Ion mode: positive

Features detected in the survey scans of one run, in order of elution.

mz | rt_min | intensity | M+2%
113.518 | 13.27 | 7.1e0 | -
337.268 | 13.28 | 1.6e1 | -
297.244 | 13.29 | 1.2e1 | -
101.960 | 13.29 | 7.1e0 | -
137.963 | 13.30 | 1.7e1 | -
144.977 | 13.30 | 1.7e1 | -
101.505 | 13.30 | 1.3e1 | -
140.993 | 13.32 | 3.8e1 | -
245.877 | 13.33 | 2.1e1 | -
101.005 | 13.34 | 1.4e1 | -
178.987 | 13.36 | 1.2e1 | -
182.960 | 13.37 | 4.3e1 | -
111.977 | 13.38 | 1.0e1 | -
142.990 | 13.40 | 2.2e1 | -
101.965 | 13.40 | 7.1e0 | -
101.501 | 13.41 | 1.3e1 | -
144.983 | 13.41 | 1.2e1 | -
492.268 | 13.41 | 8.5e0 | -
145.949 | 13.42 | 2.7e1 | -
110.018 | 13.42 | 1.9e1 | -
242.882 | 13.42 | 1.0e1 | -
571.447 | 13.42 | 9.9e0 | -
143.956 | 13.43 | 5.7e1 | -
125.971 | 13.43 | 1.4e1 | -
167.984 | 13.43 | 8.4e0 | -
531.410 | 13.43 | 8.1e0 | -
223.987 | 13.44 | 2.7e1 | -
509.281 | 13.44 | 1.9e1 | -
141.987 | 13.45 | 3.8e1 | -
157.080 | 13.45 | 1.8e1 | -
138.974 | 13.46 | 1.8e1 | -
566.567 | 13.46 | 1.1e1 | -
158.962 | 13.49 | 3.6e1 | -
337.267 | 13.49 | 2.7e1 | -
474.253 | 13.49 | 1.3e1 | -
142.990 | 13.50 | 1.7e1 | -
137.964 | 13.50 | 1.7e1 | -
256.913 | 13.50 | 1.5e1 | -
483.274 | 13.50 | 1.2e1 | -
101.009 | 13.51 | 8.9e0 | -
580.577 | 13.51 | 8.1e0 | -
505.247 | 13.52 | 4.9e1 | -
130.959 | 13.52 | 1.1e1 | -
531.261 | 13.54 | 3.4e1 | -
101.506 | 13.54 | 1.4e1 | -
110.016 | 13.55 | 3.5e1 | -
145.953 | 13.56 | 3.1e1 | -
185.988 | 13.56 | 1.1e1 | -
144.981 | 13.56 | 1.0e1 | -
186.972 | 13.56 | 3.5e1 | -
140.998 | 13.56 | 3.1e1 | -
312.254 | 13.57 | 1.5e1 | -
146.979 | 13.57 | 9.1e0 | -
142.984 | 13.58 | 2.2e1 | -
114.015 | 13.58 | 1.1e1 | -
101.961 | 13.58 | 9.8e0 | -
100.952 | 13.59 | 1.0e1 | -
311.258 | 13.60 | 5.7e1 | -
140.953 | 13.60 | 1.4e1 | -
243.882 | 13.61 | 3.9e1 | -
465.253 | 13.61 | 2.2e1 | -
101.070 | 13.61 | 1.6e1 | -
101.508 | 13.61 | 1.4e1 | -
487.354 | 13.61 | 1.4e1 | -
115.965 | 13.62 | 3.1e1 | -
340.350 | 13.63 | 9.1e0 | -
141.954 | 13.64 | 2.8e1 | -
165.984 | 13.64 | 2.1e1 | -
157.082 | 13.65 | 2.1e1 | -
102.030 | 13.65 | 7.1e0 | -
141.986 | 13.66 | 3.0e1 | -
143.066 | 13.66 | 1.5e1 | -
101.006 | 13.66 | 1.4e1 | -
399.299 | 13.66 | 1.1e1 | -
145.957 | 13.67 | 2.8e1 | -
284.911 | 13.67 | 1.5e1 | -
101.963 | 13.67 | 9.1e0 | -
223.985 | 13.69 | 3.7e1 | -
143.072 | 13.69 | 8.1e0 | -
144.980 | 13.70 | 1.4e1 | -
138.972 | 13.71 | 1.8e1 | -
125.966 | 13.71 | 1.5e1 | -
178.983 | 13.71 | 1.0e1 | -
564.555 | 13.71 | 8.1e0 | -
165.986 | 13.72 | 2.2e1 | -
536.506 | 13.73 | 9.1e0 | -
100.010 | 13.74 | 3.4e1 | -
101.504 | 13.74 | 1.6e1 | -
101.012 | 13.74 | 1.1e1 | -
100.957 | 13.74 | 9.1e0 | -
817.508 | 13.75 | 1.1e1 | -
245.877 | 13.76 | 2.7e1 | -
156.990 | 13.76 | 1.0e1 | -
644.615 | 13.76 | 7.1e0 | -
182.962 | 13.78 | 5.6e1 | -
154.966 | 13.78 | 3.0e1 | -
128.951 | 13.78 | 1.2e1 | -
256.905 | 13.78 | 1.5e1 | -
562.541 | 13.78 | 8.1e0 | -
101.067 | 13.79 | 2.4e1 | -
158.962 | 13.79 | 2.4e1 | -
571.478 | 13.79 | 1.3e1 | -
101.508 | 13.79 | 1.1e1 | -
142.992 | 13.80 | 1.5e1 | -
140.991 | 13.81 | 4.7e1 | -
141.957 | 13.81 | 3.2e1 | -
313.910 | 13.81 | 9.1e0 | -
140.995 | 13.82 | 4.8e1 | -
517.368 | 13.82 | 1.0e1 | -
510.495 | 13.83 | 9.1e0 | -
429.308 | 13.83 | 2.1e1 | -
143.063 | 13.83 | 8.1e0 | -
241.883 | 13.84 | 2.7e1 | -
115.960 | 13.84 | 2.4e1 | -
113.959 | 13.84 | 1.7e1 | -
582.576 | 13.84 | 8.1e0 | -
182.960 | 13.87 | 5.1e1 | -
101.504 | 13.87 | 1.3e1 | -
572.484 | 13.87 | 1.3e1 | -
114.011 | 13.87 | 1.2e1 | -
746.561 | 13.87 | 1.1e1 | -
113.962 | 13.88 | 2.3e1 | -
751.512 | 13.88 | 1.5e1 | -
552.552 | 13.88 | 1.2e1 | -
452.423 | 13.88 | 1.1e1 | -
100.008 | 13.89 | 1.9e1 | -
548.510 | 13.89 | 1.0e1 | -
245.879 | 13.89 | 3.1e1 | -
399.294 | 13.89 | 1.2e1 | -
622.611 | 13.89 | 8.1e0 | -
594.589 | 13.90 | 1.1e1 | -
154.964 | 13.91 | 2.7e1 | -
138.972 | 13.91 | 2.0e1 | -
101.009 | 13.91 | 2.0e1 | -
589.550 | 13.91 | 8.1e0 | -
282.903 | 13.91 | 8.1e0 | -
141.979 | 13.92 | 4.5e1 | -
142.983 | 13.92 | 2.0e1 | -
100.012 | 13.92 | 1.8e1 | -
117.958 | 13.93 | 1.6e1 | -
707.476 | 13.93 | 1.4e1 | -
564.551 | 13.93 | 1.3e1 | -
604.574 | 13.93 | 1.2e1 | -
137.962 | 13.94 | 1.7e1 | -
145.953 | 13.95 | 2.5e1 | -
817.519 | 13.96 | 1.0e1 | -
492.432 | 13.97 | 1.4e1 | -
592.581 | 13.97 | 9.0e0 | -
636.620 | 13.98 | 8.1e0 | -
608.583 | 13.98 | 8.1e0 | -
154.967 | 13.99 | 1.9e1 | -
619.419 | 13.99 | 1.7e1 | -
178.986 | 13.99 | 1.3e1 | -
186.978 | 14.00 | 3.4e1 | -
571.469 | 14.00 | 1.8e1 | -
620.579 | 14.00 | 1.0e1 | -
624.648 | 14.00 | 7.4e0 | -
114.013 | 14.00 | 1.1e1 | -
313.905 | 14.00 | 8.1e0 | -
650.640 | 14.00 | 7.1e0 | -
113.966 | 14.01 | 1.8e1 | -
554.554 | 14.01 | 1.3e1 | -
138.973 | 14.02 | 2.3e1 | -
599.416 | 14.02 | 9.6e0 | -
504.458 | 14.03 | 7.4e0 | -
243.883 | 14.04 | 4.5e1 | -
608.597 | 14.04 | 1.1e1 | -
291.882 | 14.04 | 1.1e1 | -
201.974 | 14.04 | 8.1e0 | -
552.526 | 14.05 | 1.4e1 | -
449.364 | 14.05 | 1.2e1 | -
524.519 | 14.05 | 1.1e1 | -
476.400 | 14.05 | 1.0e1 | -
565.548 | 14.05 | 9.1e0 | -
337.258 | 14.05 | 8.1e0 | -
241.881 | 14.05 | 3.7e1 | -
101.005 | 14.05 | 1.3e1 | -
115.961 | 14.06 | 2.0e1 | -
140.959 | 14.07 | 1.5e1 | -
100.956 | 14.07 | 1.0e1 | -
478.435 | 14.09 | 1.6e1 | -
594.593 | 14.09 | 1.2e1 | -
534.488 | 14.09 | 1.0e1 | -
622.618 | 14.09 | 9.1e0 | -
795.527 | 14.09 | 9.1e0 | -
564.547 | 14.10 | 1.3e1 | -
165.987 | 14.11 | 1.9e1 | -
113.960 | 14.11 | 1.6e1 | -
464.422 | 14.11 | 1.2e1 | -
110.016 | 14.11 | 2.2e1 | -
443.329 | 14.11 | 2.1e1 | -
452.418 | 14.11 | 1.8e1 | -
284.905 | 14.11 | 1.8e1 | -
154.968 | 14.11 | 1.5e1 | -
356.292 | 14.11 | 9.1e0 | -
145.956 | 14.12 | 3.0e1 | -
494.457 | 14.12 | 1.3e1 | -
560.509 | 14.12 | 1.0e1 | -
286.915 | 14.12 | 8.1e0 | -
579.567 | 14.13 | 7.7e0 | -
639.144 | 14.13 | 7.1e0 | -
355.272 | 14.14 | 1.6e1 | -
506.459 | 14.14 | 1.5e1 | -
101.507 | 14.14 | 1.4e1 | -
246.880 | 14.14 | 8.1e0 | -
399.293 | 14.15 | 1.8e1 | -
335.148 | 14.15 | 1.7e1 | -
519.452 | 14.15 | 8.1e0 | -
516.442 | 14.15 | 7.7e0 | -
492.456 | 14.16 | 1.3e1 | -
140.952 | 14.16 | 1.1e1 | -
279.232 | 14.16 | 4.7e1 | -
707.482 | 14.16 | 1.6e1 | -
570.455 | 14.16 | 1.6e1 | -
619.432 | 14.16 | 1.5e1 | -
616.581 | 14.16 | 1.2e1 | -
417.236 | 14.16 | 7.1e0 | -
182.961 | 14.17 | 5.7e1 | -
522.487 | 14.17 | 1.3e1 | -
544.488 | 14.17 | 1.1e1 | -
577.549 | 14.17 | 9.1e0 | -
149.021 | 14.17 | 8.1e0 | -
138.975 | 14.18 | 2.0e1 | -
538.525 | 14.18 | 1.4e1 | -
484.473 | 14.18 | 9.3e0 | -
449.362 | 14.18 | 9.1e0 | -
618.595 | 14.19 | 1.3e1 | -
568.577 | 14.19 | 1.2e1 | -
422.364 | 14.19 | 8.7e0 | -
243.883 | 14.20 | 5.1e1 | -
156.982 | 14.20 | 1.1e1 | -
630.576 | 14.20 | 8.1e0 | -
103.958 | 14.20 | 7.1e0 | -
186.976 | 14.21 | 3.3e1 | -
157.085 | 14.21 | 3.1e1 | -
102.507 | 14.21 | 9.1e0 | -
141.973 | 14.22 | 5.5e1 | -
634.601 | 14.22 | 1.3e1 | -
146.981 | 14.22 | 1.0e1 | -
521.478 | 14.22 | 7.4e0 | -
504.446 | 14.22 | 1.3e1 | -
506.455 | 14.23 | 1.5e1 | -
733.440 | 14.24 | 5.7e1 | -
497.305 | 14.24 | 1.4e1 | -
117.953 | 14.24 | 1.2e1 | -
674.631 | 14.24 | 9.1e0 | -
115.963 | 14.25 | 3.3e1 | -
100.012 | 14.25 | 2.3e1 | -
313.898 | 14.25 | 1.3e1 | -
112.963 | 14.25 | 8.1e0 | -
492.442 | 14.26 | 1.8e1 | -
570.443 | 14.26 | 1.4e1 | -
554.546 | 14.26 | 1.2e1 | -
456.449 | 14.26 | 1.1e1 | -
224.984 | 14.26 | 1.0e1 | -
101.070 | 14.27 | 2.4e1 | -
560.496 | 14.27 | 1.2e1 | -
114.010 | 14.27 | 9.2e0 | -
113.013 | 14.27 | 3.7e1 | -
142.987 | 14.27 | 2.0e1 | -
245.884 | 14.27 | 1.9e1 | -
504.452 | 14.27 | 1.5e1 | -
602.564 | 14.28 | 9.1e0 | -
610.616 | 14.28 | 9.1e0 | -
466.439 | 14.30 | 1.8e1 | -
263.233 | 14.30 | 1.8e1 | -
619.436 | 14.30 | 1.6e1 | -
620.594 | 14.30 | 1.5e1 | -
508.485 | 14.30 | 1.2e1 | -
590.565 | 14.31 | 1.4e1 | -
531.397 | 14.32 | 5.0e1 | -
604.590 | 14.32 | 2.3e1 | -
634.409 | 14.32 | 1.5e1 | -
512.511 | 14.32 | 1.3e1 | -
140.992 | 14.32 | 4.9e1 | -
223.984 | 14.32 | 3.5e1 | -
110.018 | 14.32 | 1.6e1 | -
241.880 | 14.33 | 2.6e1 | -
113.958 | 14.33 | 1.2e1 | -
286.903 | 14.33 | 9.1e0 | -
487.362 | 14.34 | 2.4e1 | -
546.494 | 14.34 | 1.4e1 | -
765.466 | 14.34 | 8.1e0 | -
158.965 | 14.35 | 1.5e1 | -
113.964 | 14.35 | 1.3e1 | -
140.996 | 14.36 | 4.7e1 | -
456.440 | 14.36 | 1.5e1 | -
662.641 | 14.36 | 1.1e1 | -
551.516 | 14.36 | 1.0e1 | -
453.413 | 14.36 | 7.9e0 | -
128.952 | 14.36 | 7.2e0 | -
137.962 | 14.37 | 1.7e1 | -
142.990 | 14.37 | 1.6e1 | -
639.128 | 14.37 | 1.5e1 | -
646.610 | 14.37 | 1.2e1 | -
644.624 | 14.37 | 1.0e1 | -
607.181 | 14.37 | 9.2e0 | -
311.256 | 14.38 | 5.2e1 | -
625.606 | 14.38 | 9.1e0 | -
125.964 | 14.38 | 9.1e0 | -
286.903 | 14.38 | 9.1e0 | -
564.536 | 14.38 | 1.9e1 | -
117.957 | 14.38 | 1.3e1 | -
444.331 | 14.38 | 1.1e1 | -
101.005 | 14.38 | 1.0e1 | -
270.088 | 14.39 | 5.0e1 | -
145.951 | 14.39 | 3.0e1 | -
165.982 | 14.39 | 2.2e1 | -
399.310 | 14.39 | 1.9e1 | -
140.953 | 14.39 | 1.0e1 | -
101.961 | 14.39 | 7.1e0 | -
100.010 | 14.40 | 2.2e1 | -
618.591 | 14.40 | 1.5e1 | -
484.482 | 14.40 | 1.2e1 | -
536.186 | 14.40 | 1.1e1 | -
182.958 | 14.41 | 5.1e1 | -
270.095 | 14.41 | 4.3e1 | -
101.067 | 14.41 | 2.0e1 | -
490.435 | 14.41 | 1.9e1 | -
157.081 | 14.43 | 2.3e1 | -
113.515 | 14.43 | 7.1e0 | -
578.554 | 14.43 | 2.4e1 | -
578.189 | 14.43 | 1.9e1 | -
685.097 | 14.43 | 9.1e0 | -
311.253 | 14.44 | 5.8e1 | -
540.178 | 14.44 | 2.2e1 | -
594.592 | 14.44 | 2.1e1 | -
154.965 | 14.44 | 1.8e1 | -
635.606 | 14.44 | 9.1e0 | -
506.254 | 14.45 | 5.0e1 | -
606.582 | 14.45 | 2.4e1 | -
100.955 | 14.45 | 1.1e1 | -
142.987 | 14.46 | 2.7e1 | -
624.623 | 14.46 | 1.3e1 | -
178.990 | 14.46 | 1.2e1 | -
537.191 | 14.47 | 1.6e1 | -
621.615 | 14.47 | 1.3e1 | -
605.572 | 14.47 | 9.1e0 | -
243.882 | 14.48 | 5.4e1 | -
115.965 | 14.48 | 2.5e1 | -
355.283 | 14.48 | 2.0e1 | -
113.959 | 14.48 | 1.7e1 | -
572.495 | 14.48 | 1.1e1 | -
516.453 | 14.48 | 1.0e1 | -
707.478 | 14.48 | 7.1e0 | -
539.180 | 14.49 | 6.1e1 | -
527.226 | 14.49 | 2.2e1 | -
571.469 | 14.49 | 1.7e1 | -
541.547 | 14.49 | 9.1e0 | -
223.984 | 14.49 | 3.7e1 | -
576.536 | 14.49 | 2.4e1 | -
550.512 | 14.49 | 1.9e1 | -
483.255 | 14.49 | 1.9e1 | -
581.578 | 14.49 | 1.0e1 | -
618.587 | 14.50 | 1.9e1 | -
624.640 | 14.51 | 2.0e1 | -
110.015 | 14.51 | 1.6e1 | -
313.901 | 14.51 | 1.4e1 | -
117.960 | 14.51 | 1.2e1 | -
245.877 | 14.52 | 2.7e1 | -
608.596 | 14.52 | 2.3e1 | -
496.463 | 14.52 | 2.3e1 | -
592.566 | 14.52 | 2.3e1 | -
501.342 | 14.52 | 1.6e1 | -
101.006 | 14.52 | 1.3e1 | -
616.558 | 14.52 | 1.2e1 | -
512.507 | 14.53 | 1.3e1 | -
448.251 | 14.54 | 4.9e1 | -
644.609 | 14.54 | 1.9e1 | -
481.451 | 14.54 | 1.4e1 | -
606.593 | 14.54 | 2.6e1 | -
662.660 | 14.54 | 1.4e1 | -
612.613 | 14.54 | 1.1e1 | -
286.893 | 14.54 | 9.1e0 | -
539.189 | 14.55 | 6.2e1 | -
492.446 | 14.55 | 2.6e1 | -
588.548 | 14.55 | 2.0e1 | -
639.126 | 14.55 | 1.9e1 | -
468.445 | 14.56 | 2.5e1 | -
478.432 | 14.56 | 2.1e1 | -
637.650 | 14.56 | 1.9e1 | -
566.553 | 14.57 | 2.8e1 | -
490.439 | 14.57 | 2.0e1 | -
487.353 | 14.57 | 1.3e1 | -
186.976 | 14.58 | 3.5e1 | -
480.440 | 14.58 | 2.6e1 | -
574.521 | 14.58 | 2.1e1 | -
270.587 | 14.58 | 1.4e1 | -
144.981 | 14.59 | 2.0e1 | -
778.525 | 14.59 | 1.2e1 | -
114.014 | 14.59 | 9.4e0 | -
466.425 | 14.60 | 2.6e1 | -
564.535 | 14.60 | 2.4e1 | -
495.463 | 14.60 | 1.4e1 | -
145.955 | 14.60 | 4.0e1 | -
568.568 | 14.60 | 2.2e1 | -
607.587 | 14.60 | 1.7e1 | -
137.966 | 14.60 | 1.1e1 | -
539.535 | 14.60 | 1.0e1 | -
551.532 | 14.61 | 1.4e1 | -
